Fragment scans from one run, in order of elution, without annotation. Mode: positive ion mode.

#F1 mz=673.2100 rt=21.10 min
389.361, 16; 489.325, 26; 490.235, 10; 519.071, 10; 520.005, 10; 526.904, 11; 529.597, 18; 545.145, 22; 548.603, 17; 549.506, 41; 555.616, 13; 560.516, 9; 571.681, 11; 587.916, 30; 589.752, 13; 596.875, 20; 597.971, 20; 598.989, 24; 599.936, 13; 603.782, 16; 604.768, 46; 605.646, 20; 606.395, 14; 613.381, 100; 614.388, 30; 615.551, 23; 626.745, 13; 655.849, 10

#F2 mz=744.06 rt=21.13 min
537.518, 2; 559.535, 7; 560.502, 4; 561.547, 2; 619.454, 1; 683.411, 100; 684.463, 37; 685.433, 28

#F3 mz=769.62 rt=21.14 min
512.388, 1; 563.544, 4; 564.571, 1; 585.489, 9; 586.512, 5; 587.617, 5; 644.574, 2; 645.578, 3; 700.467, 2; 701.143, 1; 709.516, 100; 710.517, 61; 711.439, 40; 725.510, 6; 726.451, 3; 727.607, 2

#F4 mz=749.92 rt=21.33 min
424.251, 2; 463.331, 5; 464.405, 3; 465.446, 4; 466.272, 4; 467.404, 5; 494.364, 3; 567.565, 2; 587.151, 3; 603.544, 9; 604.733, 2; 620.803, 3; 623.632, 3; 624.776, 38; 625.536, 100; 626.580, 13; 637.805, 2; 645.406, 3; 650.678, 14; 662.042, 5; 689.282, 7; 690.517, 3; 691.637, 5; 704.192, 4; 705.525, 20; 706.419, 4; 731.236, 4; 732.101, 2

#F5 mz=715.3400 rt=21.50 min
531.488, 8; 532.795, 8; 533.549, 11; 551.299, 4; 552.384, 7; 568.985, 4; 571.427, 3; 587.454, 4; 588.811, 6; 589.689, 22; 590.479, 21; 591.513, 11; 592.410, 3; 599.900, 3; 604.064, 3; 631.092, 6; 632.037, 6; 642.015, 4; 645.840, 9; 646.793, 11; 647.913, 12; 655.417, 29; 656.363, 29; 657.359, 100; 667.847, 3; 672.124, 5; 673.426, 6; 696.725, 3

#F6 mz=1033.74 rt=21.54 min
659.200, 43; 725.732, 51; 750.678, 62; 768.620, 44; 776.703, 77; 783.775, 60; 806.716, 79; 840.956, 71; 855.739, 44; 881.500, 63; 886.532, 60; 887.593, 66; 928.172, 63; 935.031, 57; 945.236, 96; 959.405, 68; 965.121, 94; 965.875, 84; 966.685, 72; 972.183, 50; 973.661, 100; 974.843, 71; 975.599, 60; 976.755, 43; 992.157, 75; 1010.373, 50; 1014.822, 47; 1015.799, 49

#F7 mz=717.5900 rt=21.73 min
434.225, 6; 438.156, 5; 462.207, 9; 533.344, 15; 535.029, 6; 569.082, 12; 579.854, 11; 580.954, 8; 603.982, 6; 633.303, 10; 642.660, 8; 647.972, 16; 648.948, 20; 649.872, 27; 650.925, 12; 656.730, 6; 657.387, 100; 658.394, 29; 659.326, 33; 661.042, 8; 671.032, 7; 673.206, 11; 674.187, 6; 675.417, 6; 697.907, 9; 698.703, 18; 700.208, 26; 700.938, 6

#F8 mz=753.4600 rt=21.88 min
439.263, 1; 468.075, 1; 496.333, 4; 497.284, 1; 547.762, 2; 549.738, 2; 569.491, 12; 570.567, 18; 571.661, 11; 606.729, 1; 627.900, 2; 628.675, 12; 629.594, 5; 630.699, 1; 684.411, 2; 692.880, 2; 693.528, 44; 694.524, 100; 695.482, 33; 709.384, 3; 710.528, 2; 721.795, 1; 735.423, 1

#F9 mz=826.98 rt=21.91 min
544.262, 7; 569.447, 1; 570.519, 2; 572.319, 1; 642.671, 4; 643.577, 10; 644.594, 4; 690.058, 1; 698.348, 1; 741.664, 1; 742.621, 2; 757.450, 59; 758.560, 19; 759.465, 4; 765.660, 5; 766.500, 39; 767.484, 100; 768.483, 42; 769.580, 2; 782.471, 1; 783.678, 2; 784.608, 1; 785.422, 2

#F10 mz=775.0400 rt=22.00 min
590.379, 5; 591.440, 2; 649.572, 5; 650.632, 3; 651.585, 1; 713.582, 14; 714.468, 100; 715.416, 40; 716.397, 8; 731.532, 2; 732.555, 1

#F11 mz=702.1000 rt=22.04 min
426.324, 4; 436.933, 4; 451.244, 3; 517.331, 10; 518.009, 6; 518.658, 4; 532.245, 3; 535.109, 6; 554.860, 4; 572.451, 5; 576.514, 11; 578.123, 3; 599.912, 4; 618.124, 3; 620.848, 6; 625.956, 4; 632.859, 8; 633.942, 4; 641.391, 100; 642.267, 70; 643.387, 26; 655.116, 8; 655.921, 3; 657.551, 10; 659.473, 3; 683.115, 15; 684.243, 4; 685.307, 6

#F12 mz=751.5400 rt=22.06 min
380.840, 2; 415.488, 2; 420.267, 2; 422.480, 4; 437.011, 3; 466.238, 4; 468.352, 4; 485.309, 2; 494.179, 12; 496.393, 16; 569.646, 5; 588.591, 6; 589.608, 4; 604.046, 3; 604.682, 5; 605.668, 14; 606.792, 5; 625.528, 5; 626.554, 88; 627.538, 100; 628.445, 16; 683.751, 4; 691.626, 6; 692.892, 2; 707.430, 10; 708.701, 4; 709.548, 3; 732.489, 4

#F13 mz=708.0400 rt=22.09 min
319.120, 19; 435.338, 23; 451.452, 55; 452.302, 29; 509.418, 63; 523.624, 22; 531.213, 34; 535.791, 42; 561.525, 56; 563.623, 86; 570.989, 37; 583.517, 65; 584.579, 21; 585.733, 46; 588.319, 26; 594.320, 49; 611.778, 100; 622.264, 26; 624.992, 33; 639.094, 49; 649.153, 59; 649.974, 40; 658.341, 71; 663.583, 33; 664.329, 47; 665.521, 27; 690.300, 64; 691.106, 42

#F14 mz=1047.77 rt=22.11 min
482.147, 12; 715.241, 20; 742.919, 19; 762.212, 15; 765.172, 19; 810.655, 15; 815.245, 12; 840.609, 14; 855.217, 34; 856.759, 33; 866.938, 14; 884.698, 100; 885.957, 56; 898.451, 13; 900.449, 13; 912.783, 14; 919.671, 25; 922.741, 17; 959.422, 25; 960.525, 17; 962.665, 31; 972.204, 22; 974.042, 12; 978.451, 23; 988.204, 43; 998.672, 14; 1004.539, 22; 1030.070, 14

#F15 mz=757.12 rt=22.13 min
441.450, 2; 500.391, 1; 551.600, 5; 552.599, 2; 572.832, 4; 573.567, 19; 574.543, 8; 695.724, 2; 696.724, 16; 697.516, 100; 698.483, 36

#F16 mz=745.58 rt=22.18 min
463.227, 2; 481.392, 1; 561.428, 3; 605.491, 1; 621.479, 16; 622.627, 5; 685.394, 100; 686.425, 36; 687.467, 7; 701.491, 1; 703.479, 15; 728.340, 1

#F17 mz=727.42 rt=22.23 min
523.593, 4; 542.389, 2; 543.524, 10; 544.729, 5; 545.610, 11; 602.481, 3; 666.857, 27; 667.532, 100; 668.527, 41; 669.524, 41; 683.496, 2

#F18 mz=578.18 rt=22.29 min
165.186, 13; 239.286, 57; 240.163, 31; 282.902, 16; 303.274, 17; 311.027, 19; 313.370, 40; 321.312, 49; 338.415, 18; 449.265, 25; 453.945, 19; 460.961, 13; 465.974, 27; 466.953, 21; 468.363, 23; 490.912, 22; 496.002, 36; 503.407, 26; 504.296, 31; 505.067, 18; 509.510, 55; 516.103, 40; 517.074, 100; 518.139, 30; 519.191, 13; 521.654, 32; 534.789, 71; 552.456, 16

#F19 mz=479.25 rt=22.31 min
163.126, 14; 165.874, 2; 167.976, 2; 199.036, 5; 239.135, 3; 283.276, 6; 288.935, 6; 325.265, 3; 328.896, 4; 333.143, 2; 341.042, 3; 343.319, 10; 368.143, 3; 405.062, 6; 406.062, 2; 407.054, 2; 412.217, 3; 419.337, 100; 420.413, 7; 421.414, 3; 424.483, 5; 425.098, 5; 434.065, 3; 437.260, 3; 448.054, 2; 460.006, 6; 461.064, 2; 461.740, 2

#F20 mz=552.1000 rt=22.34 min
165.125, 10; 220.941, 9; 237.904, 10; 239.191, 100; 240.090, 9; 268.215, 12; 403.681, 9; 405.105, 27; 415.107, 15; 429.146, 18; 437.937, 9; 441.157, 24; 466.064, 9; 467.207, 28; 477.323, 15; 483.043, 14; 483.944, 44; 490.667, 20; 491.532, 34; 493.423, 43; 495.986, 10; 505.682, 15; 506.556, 39; 508.773, 28; 509.515, 21; 533.139, 32; 534.187, 17; 534.907, 23

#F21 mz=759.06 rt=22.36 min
552.673, 3; 573.607, 3; 574.570, 18; 575.566, 4; 697.913, 22; 698.613, 100; 699.462, 17

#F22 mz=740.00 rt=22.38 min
345.202, 2; 390.147, 6; 437.509, 4; 439.406, 2; 447.265, 2; 454.920, 2; 465.319, 4; 483.387, 3; 484.432, 3; 508.359, 3; 557.935, 3; 558.893, 3; 577.569, 10; 578.617, 12; 597.545, 5; 598.418, 5; 615.277, 100; 615.985, 8; 616.636, 36; 630.204, 2; 657.047, 2; 670.518, 2; 679.517, 20; 680.541, 8; 681.247, 6; 681.960, 2; 695.376, 15; 697.458, 3

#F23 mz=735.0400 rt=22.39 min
213.964, 10; 299.167, 8; 326.263, 8; 387.196, 8; 413.418, 27; 415.427, 21; 435.055, 7; 438.434, 8; 450.852, 7; 478.353, 100; 479.338, 13; 480.388, 32; 481.413, 8; 493.335, 10; 496.565, 7; 506.231, 10; 537.652, 9; 551.575, 19; 637.613, 12; 643.666, 9; 650.182, 12; 674.703, 12; 675.533, 53; 676.535, 20; 691.541, 77; 692.384, 22; 716.322, 43; 717.621, 7

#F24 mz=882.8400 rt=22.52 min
479.354, 4; 525.217, 6; 596.445, 3; 597.459, 6; 598.395, 17; 599.496, 13; 600.574, 5; 625.613, 4; 697.893, 6; 698.647, 17; 699.569, 7; 728.501, 3; 754.557, 11; 769.726, 7; 770.528, 7; 784.630, 8; 793.522, 10; 794.583, 99; 795.533, 40; 805.553, 8; 807.487, 12; 808.556, 9; 813.569, 31; 821.433, 13; 822.485, 100; 823.495, 56; 824.665, 10; 839.400, 8

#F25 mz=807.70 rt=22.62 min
487.287, 1; 522.237, 3; 523.417, 1; 524.345, 2; 526.338, 1; 552.448, 3; 601.625, 1; 603.746, 4; 622.581, 2; 623.581, 18; 624.662, 10; 625.599, 45; 719.607, 2; 747.467, 71; 748.738, 43; 749.625, 100; 763.428, 5; 764.391, 2; 765.574, 2

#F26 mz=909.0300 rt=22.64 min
287.048, 17; 514.427, 6; 525.125, 7; 603.636, 11; 605.348, 10; 623.424, 10; 625.580, 50; 626.617, 20; 627.802, 7; 647.681, 6; 741.462, 7; 762.052, 8; 762.799, 6; 772.545, 7; 782.021, 11; 782.734, 6; 820.529, 100; 821.526, 33; 822.215, 7; 823.482, 79; 833.538, 17; 834.328, 8; 839.495, 10; 840.380, 7; 848.650, 27; 849.540, 25; 850.589, 18; 864.751, 8

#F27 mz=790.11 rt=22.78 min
428.501, 2; 439.383, 3; 441.270, 18; 442.531, 4; 443.501, 4; 463.423, 8; 504.429, 5; 506.344, 31; 507.490, 5; 508.397, 4; 509.407, 2; 534.301, 3; 605.468, 3; 606.520, 2; 607.645, 4; 647.476, 22; 648.481, 14; 649.599, 59; 665.416, 8; 666.584, 2; 667.662, 4; 729.320, 61; 730.463, 21; 731.471, 50; 745.494, 61; 746.504, 30; 747.455, 100; 770.583, 2

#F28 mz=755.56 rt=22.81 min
549.511, 3; 571.548, 25; 572.526, 10; 573.573, 4; 695.423, 100; 696.425, 34; 697.515, 16

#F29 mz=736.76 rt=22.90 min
242.949, 17; 414.075, 17; 415.381, 24; 417.272, 13; 437.262, 18; 442.473, 15; 452.243, 19; 479.396, 45; 480.401, 100; 481.492, 19; 497.063, 25; 531.414, 13; 589.456, 16; 590.599, 19; 592.142, 14; 611.541, 21; 612.661, 34; 613.829, 40; 624.072, 33; 637.661, 30; 676.324, 34; 677.385, 31; 678.165, 18; 678.781, 15; 692.622, 15; 693.591, 44; 694.730, 40; 705.411, 22

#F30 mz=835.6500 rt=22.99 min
373.332, 2; 441.448, 1; 487.316, 3; 506.403, 2; 508.405, 3; 509.352, 1; 551.761, 2; 552.440, 10; 553.454, 1; 650.691, 3; 651.576, 21; 652.615, 15; 653.667, 10; 747.529, 14; 748.611, 6; 749.528, 2; 758.537, 1; 768.654, 2; 775.455, 100; 776.570, 89; 777.559, 35; 778.494, 2; 791.500, 5; 792.629, 3; 793.540, 6

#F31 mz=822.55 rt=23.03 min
538.486, 5; 539.376, 2; 540.407, 3; 638.241, 7; 639.372, 7; 735.443, 11; 753.847, 6; 754.579, 28; 761.601, 12; 762.466, 77; 763.413, 100; 764.566, 6; 778.409, 6; 779.641, 10; 780.665, 3

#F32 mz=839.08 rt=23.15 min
487.329, 2; 488.305, 3; 489.340, 3; 508.355, 4; 510.419, 2; 552.432, 5; 553.385, 7; 554.443, 7; 556.313, 6; 653.855, 4; 654.708, 11; 655.584, 9; 725.522, 8; 726.652, 4; 750.830, 5; 751.581, 5; 754.536, 7; 769.572, 14; 770.507, 27; 777.840, 17; 778.613, 100; 779.577, 62; 780.526, 41; 781.561, 5; 794.394, 6; 795.488, 13; 796.530, 6; 797.507, 3

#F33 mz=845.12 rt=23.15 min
381.260, 2; 495.363, 2; 524.245, 2; 539.633, 2; 540.275, 10; 541.317, 2; 560.211, 41; 561.301, 9; 562.358, 4; 587.419, 3; 588.308, 7; 659.972, 2; 660.736, 3; 661.604, 7; 702.640, 1; 756.381, 2; 757.474, 18; 758.494, 2; 769.585, 2; 770.649, 2; 775.495, 3; 783.581, 34; 784.601, 40; 785.488, 100; 786.520, 4; 800.468, 5; 801.458, 20; 802.576, 4

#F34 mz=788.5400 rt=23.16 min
420.078, 3; 439.283, 11; 440.320, 3; 441.378, 20; 463.491, 8; 464.431, 3; 465.229, 3; 477.722, 3; 482.191, 3; 504.268, 15; 505.281, 5; 506.306, 46; 507.428, 5; 508.464, 6; 532.595, 3; 604.588, 9; 640.370, 4; 645.969, 6; 646.726, 11; 663.421, 19; 727.629, 20; 728.491, 100; 729.548, 37; 743.275, 5; 744.433, 47; 745.426, 34; 765.677, 3; 769.489, 5

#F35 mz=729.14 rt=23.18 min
479.368, 1; 523.492, 4; 544.808, 3; 545.455, 20; 546.600, 2; 581.970, 1; 602.848, 1; 604.758, 1; 605.485, 1; 629.236, 2; 655.918, 1; 661.095, 2; 668.465, 35; 669.436, 100; 670.395, 5; 687.339, 1; 710.252, 2; 711.057, 1

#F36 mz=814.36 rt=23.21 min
349.308, 7; 443.274, 6; 444.275, 3; 463.292, 24; 464.325, 10; 465.296, 7; 485.192, 5; 486.313, 5; 508.319, 16; 509.395, 7; 528.352, 46; 529.326, 27; 530.289, 7; 556.357, 6; 557.473, 5; 628.586, 4; 629.606, 18; 630.553, 5; 671.626, 4; 672.543, 3; 752.816, 23; 753.564, 100; 754.519, 38; 755.580, 15; 756.612, 2; 769.545, 26; 770.517, 32; 771.568, 14

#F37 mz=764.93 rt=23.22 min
415.361, 19; 416.346, 10; 437.123, 26; 438.194, 17; 441.251, 17; 442.321, 39; 464.509, 12; 478.216, 11; 479.458, 26; 480.471, 45; 482.312, 14; 506.400, 31; 507.288, 60; 508.360, 39; 509.395, 12; 601.468, 9; 622.552, 31; 623.564, 13; 639.164, 17; 639.770, 15; 640.550, 28; 641.529, 10; 665.571, 20; 696.151, 12; 704.443, 21; 705.572, 53; 720.443, 100; 721.505, 95

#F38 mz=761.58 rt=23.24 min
327.399, 20; 413.214, 37; 415.090, 15; 437.431, 21; 439.377, 10; 441.212, 48; 456.389, 33; 463.315, 25; 476.251, 31; 478.422, 37; 479.359, 10; 480.433, 40; 504.341, 79; 506.339, 75; 524.354, 10; 538.899, 8; 550.616, 8; 627.243, 10; 637.541, 18; 638.473, 18; 663.879, 11; 693.065, 11; 700.868, 7; 701.534, 61; 702.516, 9; 703.760, 11; 717.474, 100; 719.709, 42

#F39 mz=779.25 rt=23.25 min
415.307, 2; 431.508, 3; 441.404, 4; 453.272, 2; 457.390, 3; 479.368, 4; 480.489, 2; 494.327, 10; 496.319, 45; 497.342, 6; 500.365, 2; 522.338, 84; 523.333, 9; 524.276, 7; 595.486, 26; 596.575, 9; 637.354, 2; 653.682, 8; 654.696, 13; 655.767, 4; 691.164, 3; 719.338, 100; 720.433, 18; 732.351, 2; 735.451, 46; 736.533, 8; 737.645, 2; 760.545, 4

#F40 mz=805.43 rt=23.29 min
441.433, 1; 520.341, 2; 522.192, 7; 524.245, 3; 621.522, 29; 622.586, 14; 623.548, 8; 665.281, 2; 719.676, 3; 745.454, 100; 746.499, 41; 747.486, 23; 761.254, 4; 762.409, 2; 763.439, 5

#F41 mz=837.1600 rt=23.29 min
373.415, 2; 443.182, 2; 465.369, 1; 487.257, 4; 508.441, 3; 509.428, 2; 552.439, 8; 553.339, 5; 554.338, 2; 556.484, 2; 651.837, 2; 652.643, 10; 653.640, 11; 654.638, 5; 725.554, 5; 748.570, 4; 749.463, 2; 767.821, 2; 768.619, 9; 769.642, 5; 776.467, 100; 777.575, 56; 778.552, 35; 779.741, 2; 792.567, 2; 793.544, 5; 794.549, 3; 795.551, 3

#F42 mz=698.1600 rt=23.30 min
415.304, 6; 441.403, 4; 550.589, 4; 551.563, 32; 552.679, 7; 571.414, 3; 572.718, 32; 573.555, 100; 574.612, 26; 599.358, 2; 637.380, 2; 638.531, 5; 639.450, 3

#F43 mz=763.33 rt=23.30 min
327.388, 4; 415.452, 20; 416.412, 4; 437.357, 10; 440.760, 9; 441.380, 54; 442.345, 14; 463.335, 4; 469.412, 5; 478.216, 11; 479.298, 9; 480.394, 39; 481.343, 14; 506.366, 100; 507.518, 9; 508.407, 22; 556.199, 4; 621.528, 16; 638.415, 6; 639.599, 13; 676.454, 6; 691.697, 9; 703.234, 10; 716.033, 6; 719.491, 90; 720.718, 20; 721.634, 5; 744.540, 7

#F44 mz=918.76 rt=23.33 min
303.110, 1; 481.342, 5; 525.329, 3; 547.186, 2; 590.309, 2; 634.427, 5; 734.504, 2; 754.538, 10; 764.696, 1; 769.901, 2; 770.503, 14; 771.384, 2; 805.573, 3; 806.562, 2; 829.802, 2; 830.754, 18; 831.492, 100; 832.452, 6; 833.606, 2; 843.795, 1; 844.663, 1; 849.271, 3; 850.253, 1; 857.510, 6; 858.522, 8; 859.575, 7; 860.598, 1; 871.575, 1

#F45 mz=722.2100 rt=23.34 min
441.429, 3; 463.296, 2; 464.268, 2; 465.224, 2; 542.630, 2; 560.696, 2; 575.560, 8; 576.533, 4; 577.610, 7; 597.466, 100; 598.454, 25; 599.554, 38; 603.927, 2; 622.605, 2; 624.687, 2; 647.117, 2; 652.908, 2; 654.127, 2; 660.636, 2; 661.504, 8; 662.411, 8; 663.384, 4; 664.470, 2; 677.455, 2; 678.536, 3; 679.280, 4; 702.348, 2; 704.851, 2

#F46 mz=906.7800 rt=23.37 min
623.384, 13; 723.638, 13; 742.586, 10; 756.556, 16; 757.586, 13; 758.539, 29; 759.626, 10; 769.788, 10; 770.558, 13; 780.481, 19; 794.607, 19; 808.624, 14; 818.764, 44; 819.508, 66; 820.502, 30; 822.582, 13; 829.382, 13; 830.614, 18; 831.646, 24; 832.566, 66; 833.627, 23; 837.601, 41; 838.576, 52; 845.661, 18; 846.482, 53; 847.463, 100; 848.560, 95; 849.675, 23

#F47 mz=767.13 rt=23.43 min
399.274, 3; 421.186, 3; 437.854, 2; 440.879, 3; 451.266, 2; 453.327, 3; 481.283, 4; 485.454, 3; 510.294, 9; 512.221, 13; 561.853, 4; 583.453, 9; 623.492, 3; 625.576, 8; 626.742, 3; 641.896, 3; 642.586, 8; 643.196, 3; 680.257, 2; 706.753, 11; 707.569, 100; 708.605, 26; 709.634, 2; 720.726, 3; 722.266, 8; 723.552, 52; 724.435, 7; 725.653, 23

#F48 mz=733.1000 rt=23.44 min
212.770, 9; 435.449, 14; 451.470, 10; 452.770, 21; 478.524, 12; 491.244, 11; 508.357, 15; 510.716, 9; 585.221, 19; 607.647, 100; 608.553, 32; 609.638, 27; 611.599, 14; 617.046, 9; 633.489, 30; 634.385, 16; 644.705, 11; 657.789, 16; 662.684, 19; 671.317, 34; 672.543, 66; 673.565, 60; 674.481, 11; 686.385, 9; 689.392, 10; 690.015, 8; 714.560, 8; 716.242, 27

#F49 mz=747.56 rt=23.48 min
383.416, 1; 386.400, 6; 399.265, 1; 415.496, 2; 425.430, 2; 462.383, 2; 463.298, 13; 464.446, 2; 465.331, 3; 481.256, 3; 490.361, 2; 563.228, 2; 601.503, 3; 605.517, 11; 606.557, 2; 622.516, 32; 623.570, 30; 624.585, 1; 648.862, 3; 649.479, 16; 673.632, 1; 687.305, 65; 688.527, 14; 689.486, 1; 703.434, 100; 704.463, 36; 705.507, 7; 728.500, 2

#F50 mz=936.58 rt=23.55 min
319.063, 25; 756.655, 19; 768.615, 14; 772.398, 91; 773.489, 26; 782.588, 63; 783.595, 29; 788.498, 24; 789.550, 15; 790.649, 25; 798.524, 15; 799.575, 25; 808.604, 35; 809.559, 23; 810.605, 26; 823.757, 18; 824.642, 38; 847.666, 56; 848.560, 91; 849.480, 100; 850.505, 44; 851.610, 16; 867.358, 62; 868.438, 57; 875.466, 30; 876.470, 38; 877.505, 31; 878.499, 29

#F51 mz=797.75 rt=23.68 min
349.338, 1; 513.352, 1; 613.527, 9; 614.542, 3; 673.620, 2; 728.598, 6; 729.678, 2; 737.409, 100; 738.433, 37; 739.556, 8; 753.547, 20; 754.546, 8; 755.636, 2

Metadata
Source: Mus musculus
Acquired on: LTQ FT
Sample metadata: time: embryonic day 12.5; material: trunk tissue section
Dataset: mouse embryo tissue section nanoDESI data dependent collection
